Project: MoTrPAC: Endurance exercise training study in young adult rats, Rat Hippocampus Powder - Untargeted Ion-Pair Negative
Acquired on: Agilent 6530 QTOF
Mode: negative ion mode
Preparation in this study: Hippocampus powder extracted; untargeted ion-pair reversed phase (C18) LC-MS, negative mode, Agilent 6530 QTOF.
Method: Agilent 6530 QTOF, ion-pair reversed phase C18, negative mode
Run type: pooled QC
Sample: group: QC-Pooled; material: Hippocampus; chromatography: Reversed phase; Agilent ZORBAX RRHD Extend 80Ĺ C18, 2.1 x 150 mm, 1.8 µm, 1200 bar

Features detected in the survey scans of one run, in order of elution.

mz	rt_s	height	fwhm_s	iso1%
1062.027	97	1.4e3	16	-
1052.072	97	1.2e3	17	-
1126.057	97	1.0e3	13	-
1152.136	97	9.7e2	14	-
828.047	97	9.4e2	17	-
963.059	97	9.3e2	14	-
1107.992	97	9.3e2	13	-
1187.079	98	3.4e3	12	-
1046.060	98	2.8e3	14	27
748.052	98	2.6e3	15	-
383.098	98	2.4e3	9	-
889.072	98	2.0e3	13	-
955.971	98	1.4e3	49	-
1090.023	98	1.2e3	10	-
665.050	98	9.7e2	18	-
542.002	98	9.5e2	12	-
953.098	98	9.2e2	17	-
1144.025	98	9.1e2	17	-
786.006	99	1.9e3	11	-
466.014	99	1.6e3	18	-
969.070	99	1.5e3	16	-
779.994	99	1.3e3	10	-
987.039	99	1.3e3	14	-
911.054	99	1.3e3	14	-
1128.057	99	1.1e3	5	-
942.995	99	1.1e3	13	-
801.974	99	9.9e2	10	-
803.972	99	9.4e2	15	-
629.018	99	9.1e2	12	-
927.023	100	1.7e3	17	-
302.064	100	1.4e3	10	-
982.018	100	1.4e3	44	-
921.013	100	1.2e3	15	-
770.033	100	1.1e3	19	-
1127.974	100	1.1e3	8	-
1148.039	100	9.9e2	15	-
819.945	100	9.6e2	6	-
607.033	101	2.2e3	18	-
1105.992	101	1.2e3	13	-
644.985	102	1.3e3	13	-
807.988	102	1.0e3	10	-
367.100	102	1.0e3	5	-
812.079	102	9.1e2	18	-
949.004	103	1.2e3	16	-
400.980	103	1.1e3	5	-
243.062	104	1.7e3	11	-
239.071	104	1.1e3	16	-
148.044	106	2.3e3	6	-
194.906	106	1.7e3	7	-
490.014	106	1.2e3	6	-
145.062	106	1.2e3	4	-
491.015	106	9.1e2	12	-
488.012	107	1.5e3	9	-
469.031	107	1.3e3	8	-
663.973	107	1.1e3	10	-
563.997	107	9.6e2	11	-
677.016	107	9.6e2	5	-
319.078	108	2.4e3	6	-
111.020	108	1.9e3	9	-
375.134	108	1.2e3	5	-
570.015	108	1.1e3	7	-
395.063	108	9.3e2	8	-
388.036	109	1.1e3	8	-
565.993	109	1.1e3	12	-
495.039	109	9.8e2	7	-
574.945	109	9.4e2	10	-
1033.987	109	9.3e2	38	-
230.047	110	2.1e3	9	-
233.022	110	1.4e3	7	-
474.969	111	1.2e3	21	-
645.999	111	9.5e2	10	-
605.977	111	9.1e2	5	-
217.003	112	1.8e3	32	-
638.972	112	1.5e3	12	-
234.975	112	1.4e3	14	-
562.989	112	1.0e3	8	-
642.987	112	9.3e2	9	-
141.017	113	2.8e3	10	-
130.945	113	2.4e3	11	-
143.992	113	1.3e3	8	-
480.985	113	1.2e3	26	-
636.990	113	1.2e3	12	-
556.972	114	1.9e3	16	-
463.014	114	1.8e3	16	-
1038.934	115	1.7e3	29	41
554.988	115	9.6e2	5	-
720.975	116	1.1e3	19	-
574.954	116	1.0e3	10	-
414.979	117	1.6e3	5	-
561.011	117	1.3e3	9	-
545.016	117	1.2e3	19	-
381.008	117	1.0e3	10	-
718.990	117	9.7e2	9	-
632.949	117	9.3e2	11	-
397.007	118	2.7e3	11	-
621.002	118	1.2e3	10	-
315.001	118	1.1e3	5	-
615.042	118	9.4e2	7	-
772.924	118	9.1e2	11	-
609.058	119	1.9e3	7	-
235.959	119	9.4e2	14	-
293.052	120	3.1e3	10	-
451.042	120	2.5e3	9	-
321.019	120	1.3e3	7	-
643.008	120	9.6e2	9	-
490.964	121	1.6e3	11	-
545.021	121	1.5e3	15	-
648.999	121	1.3e3	7	-
432.966	121	1.1e3	8	-
688.937	121	1.0e3	5	-
234.958	122	4.0e3	11	-
479.009	122	1.7e3	10	-
408.991	122	1.4e3	10	-
494.992	122	1.2e3	5	-
654.966	122	1.1e3	10	-
496.981	123	1.7e3	10	-
590.948	123	1.3e3	12	-
510.936	123	9.7e2	9	-
220.009	125	1.5e3	13	-
99.926	128	1.9e3	37	-
541.136	128	1.0e3	5	-
250.952	129	1.8e3	10	-
383.125	129	1.7e3	5	-
339.163	129	1.5e3	13	-
405.107	129	1.2e3	8	-
486.222	130	3.2e3	7	-
492.241	130	2.4e3	10	-
189.098	130	1.9e3	6	-
589.195	130	1.4e3	5	-
645.318	130	1.4e3	4	-
539.209	130	1.4e3	5	-
580.161	130	1.2e3	9	-
392.153	130	1.1e3	5	-
480.203	130	9.8e2	6	-
236.004	131	1.1e3	10	-
497.149	131	1.1e3	8	-
739.255	131	9.7e2	6	-
606.177	131	9.6e2	12	-
325.042	132	1.6e3	10	-
453.195	132	1.3e3	9	-
333.143	132	1.2e3	13	-
639.299	132	1.2e3	12	-
530.188	132	1.0e3	11	-
977.255	132	9.3e2	9	-
491.130	132	9.2e2	10	-
536.209	133	1.6e3	9	-
695.305	133	1.3e3	8	-
623.132	133	1.1e3	24	-
548.151	133	9.7e2	7	-
627.149	133	9.2e2	7	-
376.099	134	9.8e2	7	-
141.016	136	9.7e2	8	-
452.086	137	1.4e3	10	-
634.070	137	1.1e3	8	-
629.153	137	1.0e3	12	-
628.040	137	9.2e2	8	-
424.136	138	3.5e3	8	23
490.095	138	1.1e3	15	-
494.110	138	1.1e3	17	-
535.198	138	1.1e3	27	-
682.255	138	1.1e3	18	-
600.250	139	2.1e3	12	-
465.146	139	1.3e3	13	-
212.091	139	1.1e3	24	-
433.165	139	1.1e3	10	-
677.342	140	2.2e3	9	-
371.189	140	2.1e3	11	-
110.025	140	1.9e3	10	-
547.150	140	1.8e3	22	-
447.280	140	1.7e3	6	-
441.153	140	1.6e3	13	-
541.130	140	1.5e3	19	-
724.279	140	1.4e3	9	-
612.296	140	1.3e3	8	-
725.282	140	1.3e3	7	-
594.133	140	1.3e3	7	-
452.204	140	1.1e3	6	-
650.192	140	1.1e3	7	-
538.219	140	1.1e3	5	-
848.392	140	1.1e3	6	-
543.129	140	1.1e3	6	-
617.329	140	1.1e3	6	-
534.217	140	1.0e3	8	-
682.153	140	9.9e2	15	-
764.253	140	9.3e2	9	-
524.265	141	4.1e3	8	-
601.359	141	4.0e3	8	-
589.319	141	3.9e3	8	-
564.184	141	3.9e3	9	51
283.164	141	3.8e3	8	-
518.246	141	3.8e3	10	-
448.282	141	3.5e3	8	-
454.215	141	3.0e3	7	-
295.204	141	2.9e3	7	-
613.311	141	2.7e3	7	-
530.285	141	2.4e3	10	-
460.236	141	2.1e3	7	-
523.158	141	2.0e3	20	-
436.098	141	2.0e3	15	-
607.291	141	1.9e3	7	-
571.202	141	1.8e3	9	-
766.386	141	1.8e3	7	-
618.222	141	1.8e3	12	-
722.262	141	1.8e3	8	-
529.178	141	1.7e3	24	-
717.261	141	1.7e3	8	-
611.307	141	1.6e3	7	-
683.362	141	1.6e3	5	-
879.364	141	1.4e3	6	-
772.408	141	1.4e3	5	-
718.253	141	1.3e3	9	-
383.142	141	1.3e3	6	-
760.454	141	1.2e3	4	-
759.349	141	1.1e3	12	-
218.111	141	1.1e3	16	-
881.362	141	1.0e3	4	-
884.275	141	1.0e3	9	-
824.399	141	9.6e2	4	-
438.091	141	9.6e2	12	-
567.191	142	4.2e3	10	-
708.313	142	3.5e3	7	-
720.266	142	3.1e3	8	-
561.171	142	3.1e3	9	38
726.286	142	3.0e3	7	-
570.201	142	2.9e3	8	-
430.224	142	2.8e3	6	-
631.221	142	2.7e3	13	-
558.163	142	2.5e3	9	-
379.173	142	2.5e3	9	-
671.323	142	2.3e3	7	-
748.415	142	2.2e3	6	-
637.238	142	2.2e3	12	-
754.434	142	2.1e3	6	-
536.220	142	2.1e3	8	-
714.332	142	1.9e3	9	-
742.398	142	1.9e3	6	-
561.255	142	1.9e3	8	-
493.108	142	1.9e3	10	-
542.237	142	1.7e3	11	-
873.346	142	1.7e3	6	-
696.276	142	1.7e3	10	-
695.315	142	1.6e3	7	-
647.186	142	1.5e3	10	-
861.386	142	1.5e3	9	-
730.296	142	1.5e3	9	-
594.336	142	1.5e3	4	-
459.123	142	1.3e3	12	-
582.178	142	1.3e3	11	-
583.300	142	1.3e3	5	-
575.206	142	1.2e3	9	-
594.232	142	1.2e3	13	-
600.355	142	1.2e3	5	-
645.171	142	1.1e3	9	-
530.198	142	1.1e3	6	-
615.308	142	1.1e3	5	-
529.076	142	1.1e3	12	-
111.021	142	1.0e3	10	-
694.207	142	1.0e3	24	-
1032.443	142	9.6e2	5	-
467.141	142	9.6e2	8	-
555.236	143	4.2e3	10	-
549.217	143	3.6e3	10	31
130.088	143	3.2e3	6	-
702.294	143	3.1e3	9	30
569.190	143	3.0e3	8	-
487.091	143	2.0e3	12	-
606.271	143	2.0e3	13	-
573.210	143	2.0e3	9	-
512.226	143	1.9e3	8	-
689.297	143	1.8e3	6	-
136.108	143	1.8e3	12	-
625.203	143	1.7e3	12	-
493.112	143	1.6e3	9	-
646.183	143	1.6e3	9	-
714.248	143	1.5e3	10	-
423.083	143	1.5e3	16	-
359.150	143	1.5e3	12	-
802.271	143	1.3e3	10	-
655.209	143	1.3e3	8	-
728.282	143	1.3e3	9	-
651.191	143	1.3e3	12	-
132.924	143	1.3e3	8	-
907.511	143	1.3e3	5	-
833.242	143	1.2e3	8	-
620.222	143	1.2e3	7	-
771.298	143	1.2e3	5	-
454.300	143	1.2e3	5	-
867.410	143	1.2e3	8	-
755.227	143	1.1e3	5	-
683.271	143	1.1e3	8	-
412.112	143	1.1e3	5	-
919.464	143	9.8e2	5	-
647.112	143	9.7e2	7	-
732.310	143	9.3e2	6	-
365.170	144	3.5e3	11	-
447.172	144	2.5e3	16	-
430.077	144	2.4e3	10	-
624.242	144	1.6e3	12	-
611.179	144	1.4e3	26	-
716.245	144	1.2e3	10	-
653.208	144	1.1e3	13	-
796.249	144	1.0e3	7	-
776.200	144	9.1e2	17	-
478.144	145	3.3e3	12	-
359.003	145	2.4e3	15	-
540.044	145	2.0e3	11	-
649.193	145	1.8e3	12	-
452.083	145	1.7e3	15	-
612.201	145	1.6e3	11	-
653.198	145	1.6e3	15	-
453.198	145	1.5e3	8	-
643.175	145	1.4e3	14	-
576.158	145	1.3e3	12	-
416.016	145	1.2e3	15	-
700.226	145	1.2e3	22	-
572.101	145	1.2e3	12	-
662.189	145	1.2e3	6	-
627.150	145	1.0e3	11	-
665.155	145	1.0e3	8	-
543.198	145	9.8e2	8	-
569.093	145	9.7e2	10	-
130.945	146	2.8e3	30	-
509.115	146	2.4e3	9	-
560.146	146	2.1e3	6	-
99.926	146	2.0e3	12	-
397.142	146	1.7e3	11	-
707.116	146	1.5e3	9	-
484.162	146	1.5e3	13	-
689.141	146	1.2e3	9	-
401.156	146	1.1e3	8	-
784.301	146	1.1e3	9	-
683.118	146	1.1e3	14	-
342.988	146	1.1e3	16	-
782.228	146	9.9e2	7	-
687.160	146	9.4e2	19	-
361.000	147	1.9e3	10	-
401.053	147	1.8e3	16	-
472.125	147	1.8e3	14	-
576.108	147	1.7e3	9	-
543.050	147	1.6e3	15	-
512.080	147	1.5e3	13	-
518.100	147	1.5e3	14	-
441.006	147	1.3e3	19	-
605.159	147	1.2e3	12	-
536.059	147	1.2e3	8	-
376.100	147	1.0e3	11	-
100.935	147	9.4e2	8	-
585.099	147	9.2e2	5	-
134.048	148	2.1e3	11	-
542.075	148	1.5e3	7	-
470.059	148	1.2e3	20	-
582.127	148	1.0e3	9	-
523.059	148	9.7e2	13	-
588.064	148	9.6e2	9	-
554.128	149	1.7e3	14	-
423.034	149	1.6e3	12	-
325.066	149	1.2e3	12	-
622.100	149	9.5e2	7	-
552.058	150	1.5e3	25	-
982.025	150	1.3e3	29	-
634.064	151	1.2e3	8	-
610.065	151	9.2e2	10	-
458.103	152	1.4e3	15	-
640.963	152	9.9e2	14	-
534.081	153	1.6e3	18	-
628.042	153	1.1e3	9	-
456.995	153	1.1e3	24	-
546.043	153	9.9e2	12	-
158.939	154	2.9e3	29	-
217.003	154	1.5e3	24	-
638.971	155	1.5e3	7	-
299.007	157	1.3e3	7	-
216.854	165	2.2e3	47	-
480.985	168	1.4e3	33	-
474.968	170	1.4e3	55	-
130.945	173	1.8e3	30	-
505.001	173	1.1e3	26	-
129.061	176	1.6e3	10	-
516.956	184	1.4e3	30	-
463.012	184	9.5e2	48	-
422.997	186	1.0e3	42	-
558.962	187	1.2e3	12	-
574.945	187	1.1e3	8	-
102.976	190	1.3e3	11	-
580.983	191	9.2e2	32	-
118.926	192	1.1e3	36	-
580.989	193	1.1e3	16	-
234.976	193	1.1e3	34	-
616.929	194	1.1e3	27	-
576.938	195	9.1e2	45	-
158.940	196	4.2e3	26	-
498.983	196	1.1e3	43	-
556.970	199	1.4e3	56	-
574.948	199	1.0e3	14	-
593.951	201	1.0e3	9	-
610.910	201	9.5e2	13	-
134.896	204	1.7e3	12	-
141.017	206	9.1e2	9	-
117.929	211	1.1e3	8	-
443.035	212	3.3e3	6	-
